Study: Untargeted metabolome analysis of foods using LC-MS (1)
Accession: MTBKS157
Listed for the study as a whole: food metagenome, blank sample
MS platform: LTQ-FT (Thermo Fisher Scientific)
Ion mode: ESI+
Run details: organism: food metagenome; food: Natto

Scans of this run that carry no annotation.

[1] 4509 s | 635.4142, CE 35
Vs (over 50%) at m/z 323.2840 535.8162 550.9877.
S (15 to 50%) at m/z 227.2593 310.8333 374.2766 518.3481 524.2253 540.1355 564.1751 565.7292 618.4088 619.7772.
M (4 to 15%) at m/z 310.0794.

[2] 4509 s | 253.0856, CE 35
Vs (over 50%) at m/z 150.9747 235.2052.
S (15 to 50%) at m/z 122.8733 169.0932 195.1680 225.0208 238.1539 244.1945.
M (4 to 15%) at m/z 121.0945 156.9661 175.1092 193.0350 196.9952 217.1441.

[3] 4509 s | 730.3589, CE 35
Vs (over 50%) at m/z 468.2195.
S (15 to 50%) at m/z 263.1854 321.2042 410.2422 565.0662.
M (4 to 15%) at m/z 293.1396 543.4688 568.2542 597.3218 642.0946 664.2977 711.3215 712.3650 720.4178.

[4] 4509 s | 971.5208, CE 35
Vs (over 50%) at m/z 597.4815 613.6891 790.2490 953.6091.
S (15 to 50%) at m/z 617.0980 673.5326 854.5133 862.2471 921.8038.
M (4 to 15%) at m/z 930.1212.

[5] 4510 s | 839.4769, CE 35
Vs (over 50%) at m/z 629.4272.
S (15 to 50%) at m/z 563.4053.
M (4 to 15%) at m/z 446.2330 557.5809 585.7458 684.7963 702.2553 780.1965 797.5015 823.3399.
W (up to 4%) at m/z 272.8423 422.6582 608.2957 654.3705.

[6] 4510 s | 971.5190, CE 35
Vs (over 50%) at m/z 865.9225 910.0276.
S (15 to 50%) at m/z 404.1931 547.3617 718.8844 747.9523 824.1336 830.5832 853.1685 874.8121 894.8239 949.0106 953.7105 954.8246.

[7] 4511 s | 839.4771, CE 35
Vs (over 50%) at m/z 629.3533.
S (15 to 50%) at m/z 718.9366 720.1222 787.7601 789.6484.
M (4 to 15%) at m/z 473.9999 523.0746 551.2257 560.2505 563.2593 610.0356 720.7341 822.5754 823.4250.

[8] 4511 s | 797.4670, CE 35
Vs (over 50%) at m/z 441.1863 581.3436 599.2457.
S (15 to 50%) at m/z 397.2326 423.3668 553.1562 608.4828 641.8591 666.5070 684.4354 708.1960 716.3130 764.3563 779.5406.

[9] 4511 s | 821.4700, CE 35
Vs (over 50%) at m/z 251.2945 441.3502 542.9096 723.1994 747.1163 761.3718 802.4017 803.3626 813.1174.
S (15 to 50%) at m/z 626.5494 690.4709 747.7588 757.6579 790.4110.

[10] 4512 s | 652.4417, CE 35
Vs (over 50%) at m/z 546.9182 603.6489 634.3689 634.9982.
S (15 to 50%) at m/z 335.1428 362.9369 441.6843 503.9384 519.3870 545.2736 577.4937 592.5175 599.4481 643.4598.

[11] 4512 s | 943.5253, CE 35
Vs (over 50%) at m/z 583.4753 908.4950.
S (15 to 50%) at m/z 610.6089 688.9621 712.5213 717.2165 746.9456 867.5613 875.7620 877.5407 899.5963 925.8098 926.5709 927.8515.

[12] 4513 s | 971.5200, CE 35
Vs (over 50%) at m/z 709.5927 721.5871 793.5295 808.4918 813.5798 819.4128 827.1859 914.7899 926.9893 944.1964.
S (15 to 50%) at m/z 519.3083 795.9051 842.5117 934.4210.

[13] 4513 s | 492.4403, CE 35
Vs (over 50%) at m/z 474.5233.
M (4 to 15%) at m/z 475.4924.
W (up to 4%) at m/z 320.3055 343.3626 456.4907 462.3969.

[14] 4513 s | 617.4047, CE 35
Vs (over 50%) at m/z 453.4438 576.3299 600.1343 601.0615.
S (15 to 50%) at m/z 356.2228 472.7036 500.3227 525.7031 537.7220 545.6705 558.5090 574.0641 583.1348 606.4777.

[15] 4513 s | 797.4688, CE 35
Vs (over 50%) at m/z 441.3050 599.2513.
S (15 to 50%) at m/z 246.9653 374.3584 423.2187 632.5151 635.5526 713.7675 726.4720 735.4688 760.5846 773.8915.
M (4 to 15%) at m/z 538.9746 736.9232.

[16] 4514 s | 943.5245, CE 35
Vs (over 50%) at m/z 571.6913 701.6168 737.7010 781.0088 806.9446 842.0831 846.7513 897.3614 925.9674.
S (15 to 50%) at m/z 655.1939 660.3086 742.5721 770.4125 854.3755.

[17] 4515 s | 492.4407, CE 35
Vs (over 50%) at m/z 474.5320.
W (up to 4%) at m/z 456.5220.

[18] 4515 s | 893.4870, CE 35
Vs (over 50%) at m/z 772.7109 836.6877 875.6437.
S (15 to 50%) at m/z 573.3663 648.2089 669.7059 692.2168 721.6701 734.2068 736.2327 738.5345 812.1218 835.1098 884.0600.

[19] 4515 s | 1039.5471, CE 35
Vs (over 50%) at m/z 965.4707 974.9030.
S (15 to 50%) at m/z 539.0645 591.3434 837.7389.
M (4 to 15%) at m/z 549.3340 625.3521 723.7106.

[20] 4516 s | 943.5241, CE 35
Vs (over 50%) at m/z 906.7526 926.0023 926.9263.
S (15 to 50%) at m/z 749.4036 810.7787 830.5941 851.0469 855.6414 872.5925 876.9112 886.7575 925.0745 927.6674 932.2888.

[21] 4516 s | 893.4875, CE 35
Vs (over 50%) at m/z 875.3608.
S (15 to 50%) at m/z 551.7552 587.7020 659.1718 714.6698 735.5098 752.3069 778.9733 788.0489 793.9768 799.9774 806.2584 863.4359 865.7242.

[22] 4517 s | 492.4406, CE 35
Vs (over 50%) at m/z 474.5298.
W (up to 4%) at m/z 483.3933.

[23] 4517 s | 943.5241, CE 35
Vs (over 50%) at m/z 820.9935 842.5112 878.3488 926.4134.
S (15 to 50%) at m/z 782.6579 831.6674 872.2332 879.0462 880.7481 889.5633 904.7153 920.8958 925.2084 928.6226.

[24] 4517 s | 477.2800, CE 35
Vs (over 50%) at m/z 336.3494 459.2236.
S (15 to 50%) at m/z 335.3374 458.2224.
M (4 to 15%) at m/z 415.1177 416.2986.
W (up to 4%) at m/z 262.3030 341.3552 431.3813 434.5247 462.7754.

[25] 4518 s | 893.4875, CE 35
Vs (over 50%) at m/z 649.0840 707.0319 795.9295 836.0560 843.3187 862.2359 874.9407 875.5733.
S (15 to 50%) at m/z 608.1132 705.4713 743.7621 789.8884 810.4440 823.0244.

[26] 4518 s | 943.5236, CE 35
Vs (over 50%) at m/z 739.5034 850.5749 861.5554 863.3795 907.1151.
S (15 to 50%) at m/z 401.0912 531.8276 557.5328 632.3381 633.8701 658.4830 800.7498 893.6414 904.2034.

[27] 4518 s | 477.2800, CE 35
Vs (over 50%) at m/z 459.2287.
S (15 to 50%) at m/z 335.3347 336.3903 458.2475.
M (4 to 15%) at m/z 416.1873.
W (up to 4%) at m/z 261.2368 415.3438.

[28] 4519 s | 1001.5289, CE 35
Vs (over 50%) at m/z 408.3040 720.9550 818.6412 888.8151 983.5554.
S (15 to 50%) at m/z 597.2888 632.4824 715.7040 754.2351 776.4144 884.5201 893.3979 972.1927 982.7483.

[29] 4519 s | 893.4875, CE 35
Vs (over 50%) at m/z 704.4263 775.3666 849.5980 858.6265 876.4184.
S (15 to 50%) at m/z 640.6992 711.7475 781.3603 822.6654 832.7394 833.5303 850.6982 875.5096 877.1217.

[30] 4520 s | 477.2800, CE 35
Vs (over 50%) at m/z 459.3519.
S (15 to 50%) at m/z 336.3451 458.2614.
M (4 to 15%) at m/z 416.1994.
W (up to 4%) at m/z 262.2454 296.2958 384.9611 447.5414.

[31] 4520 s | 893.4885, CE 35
Vs (over 50%) at m/z 632.4526 638.2629 875.3810 876.4668.
S (15 to 50%) at m/z 511.4531 557.5331 584.4575 616.6229 732.8904 736.8154 792.7580 842.3847 853.1315 858.1784.

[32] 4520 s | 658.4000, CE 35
Vs (over 50%) at m/z 317.1134 640.5471.
S (15 to 50%) at m/z 412.2944 477.8585 481.5439 482.3438 501.4235 535.6048 543.2850 576.9880 592.8179 597.5407 616.0727 628.0822.

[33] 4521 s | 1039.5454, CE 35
Vs (over 50%) at m/z 491.6960 620.3663 728.4949 761.9232 846.4672 864.5583 889.9738 907.7139 923.8301 945.1172 1011.2671 1020.8831.
S (15 to 50%) at m/z 663.4869 809.8214.

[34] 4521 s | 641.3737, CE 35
Vs (over 50%) at m/z 623.3363.
S (15 to 50%) at m/z 396.3992 397.3085 491.3915 552.4221 553.5562 563.4227 594.2120 596.4484 601.0563 605.3990 622.4897 624.2339 632.9687.

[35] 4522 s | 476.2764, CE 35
Vs (over 50%) at m/z 335.3984 458.2208.
M (4 to 15%) at m/z 415.3143.
W (up to 4%) at m/z 261.1711 304.3469 433.1324.

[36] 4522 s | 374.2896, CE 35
Vs (over 50%) at m/z 356.2667.
M (4 to 15%) at m/z 338.2649.
W (up to 4%) at m/z 148.0320 328.1461.

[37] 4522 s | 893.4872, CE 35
Vs (over 50%) at m/z 507.9186 670.7133 785.1451 812.8012.
S (15 to 50%) at m/z 482.9999 612.7350 630.8090 631.5471 680.9404 707.2758 753.3901 828.5605 830.4179 832.7101.

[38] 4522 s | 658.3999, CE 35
Vs (over 50%) at m/z 640.5391.
S (15 to 50%) at m/z 317.1669 478.7276 517.7741 580.0643 624.4286 639.4365.
M (4 to 15%) at m/z 426.2342 442.9472 480.4963 582.9807 591.4349 600.5090 635.0577.

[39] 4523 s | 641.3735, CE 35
Vs (over 50%) at m/z 491.4257 556.7913 622.8448 628.8896 631.7372.
S (15 to 50%) at m/z 267.2051 407.3121 519.7230 533.1370 535.6207 540.3548 569.5126 592.7166 623.6259.

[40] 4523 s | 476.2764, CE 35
Vs (over 50%) at m/z 458.1640.
S (15 to 50%) at m/z 335.3517.
M (4 to 15%) at m/z 415.2633.
W (up to 4%) at m/z 243.2394 261.2589 304.3729 433.1756.

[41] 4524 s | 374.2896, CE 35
Vs (over 50%) at m/z 356.2649.
M (4 to 15%) at m/z 338.1724.
W (up to 4%) at m/z 129.9390 147.9100 209.2580 328.2088.

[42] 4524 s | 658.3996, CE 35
Vs (over 50%) at m/z 317.1797 640.2662 641.0920.
S (15 to 50%) at m/z 428.4562 567.4800 622.9349.
M (4 to 15%) at m/z 308.2258 310.1963 451.2520 504.3815 514.3586 541.6282 628.2090 638.5273.

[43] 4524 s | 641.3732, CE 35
Vs (over 50%) at m/z 396.3721 510.0546 624.0737.
S (15 to 50%) at m/z 305.0833 437.3423 524.4359 528.3190 578.4836 597.0374 605.2540 609.4008 617.3763 623.1607 631.9589.

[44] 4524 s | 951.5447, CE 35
Vs (over 50%) at m/z 476.3460.
S (15 to 50%) at m/z 458.4109 749.2477.
M (4 to 15%) at m/z 478.3560 479.1097 546.7893 588.3895 598.1113 624.0987 649.9481 789.9935 838.9236 918.0587.
W (up to 4%) at m/z 932.5319.

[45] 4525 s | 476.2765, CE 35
Vs (over 50%) at m/z 458.1953.
S (15 to 50%) at m/z 335.3929.
M (4 to 15%) at m/z 261.2749 415.2926.
W (up to 4%) at m/z 243.1562 433.2784.

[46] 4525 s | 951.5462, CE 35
Vs (over 50%) at m/z 476.2595.
M (4 to 15%) at m/z 335.4165 458.2415 852.4368 872.4246 888.2776 901.2506 932.5134 933.5255.
W (up to 4%) at m/z 681.5012 702.9739 789.8340 890.2745 920.8876.

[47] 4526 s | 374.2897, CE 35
Vs (over 50%) at m/z 356.2644.
M (4 to 15%) at m/z 338.2465.
W (up to 4%) at m/z 129.9720 148.0328 328.1453.

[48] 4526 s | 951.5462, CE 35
Vs (over 50%) at m/z 476.1790.
S (15 to 50%) at m/z 477.3869.
M (4 to 15%) at m/z 415.3096 458.2424 637.8450 786.5375 870.7449 887.1055 891.1182 894.4278 908.4598 933.9124 938.6451.
W (up to 4%) at m/z 903.4405.

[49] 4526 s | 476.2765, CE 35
Vs (over 50%) at m/z 460.2790.
S (15 to 50%) at m/z 337.4146 459.4597.
M (4 to 15%) at m/z 417.3817 458.5451.
W (up to 4%) at m/z 416.5064.

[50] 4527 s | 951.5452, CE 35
Vs (over 50%) at m/z 476.3199.
S (15 to 50%) at m/z 335.2279 458.3318.
M (4 to 15%) at m/z 720.1910 750.6974 819.8759 825.7332 890.0386 892.4718 933.0435.
W (up to 4%) at m/z 536.0830 686.8275 786.2095 788.7953.

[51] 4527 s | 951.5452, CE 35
Vs (over 50%) at m/z 476.2850 477.1532.
S (15 to 50%) at m/z 507.1147 881.3242 891.2437.
M (4 to 15%) at m/z 336.4075 455.2739 477.8453 698.8994 707.3871 759.7567 868.4446 909.4875 935.4229.

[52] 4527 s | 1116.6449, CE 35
Vs (over 50%) at m/z 978.4673.
S (15 to 50%) at m/z 474.2063 686.7914 741.8742 800.6705 882.3988 888.0557 950.3328 984.1855 1047.6121 1048.3931 1056.5858 1098.3572.
M (4 to 15%) at m/z 399.1268.

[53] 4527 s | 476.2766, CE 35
Vs (over 50%) at m/z 460.2550.
S (15 to 50%) at m/z 337.4031.
M (4 to 15%) at m/z 335.2689 336.2894 417.2821.
W (up to 4%) at m/z 156.9308 245.1202 263.1907 294.1447 306.3599 398.4840 416.4305 435.4583 458.1793.

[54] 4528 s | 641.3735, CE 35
Vs (over 50%) at m/z 624.3837.
S (15 to 50%) at m/z 394.2763 418.5024 511.3369 544.9489 559.5527 573.8262 597.3741 611.2413.
M (4 to 15%) at m/z 291.1660 388.2825 540.0786 606.5074 612.6790.

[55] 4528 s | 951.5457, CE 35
Vs (over 50%) at m/z 476.2593 477.2532.
S (15 to 50%) at m/z 458.2882.
M (4 to 15%) at m/z 336.2443 459.2942 839.7509 892.5677 910.3898 916.6417 934.6960.
W (up to 4%) at m/z 579.3645 654.3534 720.5980 854.5223.

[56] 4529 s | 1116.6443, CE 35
Vs (over 50%) at m/z 1006.6566 1048.0359 1048.7129 1050.5209.
S (15 to 50%) at m/z 838.7422 840.0834 864.5184 978.2756 979.1377 997.8370 1016.1471 1027.8917 1098.2261 1103.8528.

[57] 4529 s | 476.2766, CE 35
Vs (over 50%) at m/z 460.3382.
S (15 to 50%) at m/z 335.3383 336.3427 337.3751 459.5220.
M (4 to 15%) at m/z 417.1941.
W (up to 4%) at m/z 263.2927 341.0101 416.3016 432.7588 435.0789.

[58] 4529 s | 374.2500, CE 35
Vs (over 50%) at m/z 356.2612.
S (15 to 50%) at m/z 338.1817.
W (up to 4%) at m/z 129.9507 147.9521 209.1965 226.2229 328.1526.

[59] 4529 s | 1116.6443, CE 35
Vs (over 50%) at m/z 807.8787.
S (15 to 50%) at m/z 615.3395 750.5662 994.0438 1071.9784 1079.5321 1099.7693.
M (4 to 15%) at m/z 545.1973 711.4131 951.6313 953.6569 971.6906 1049.9905 1081.0480.

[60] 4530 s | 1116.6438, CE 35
Vs (over 50%) at m/z 536.5272 1048.6907 1051.0118 1059.6174 1098.5457.
S (15 to 50%) at m/z 838.5253 919.0444 978.5194 1020.1061 1047.8561 1056.8362 1069.5366 1082.6799 1097.6722.
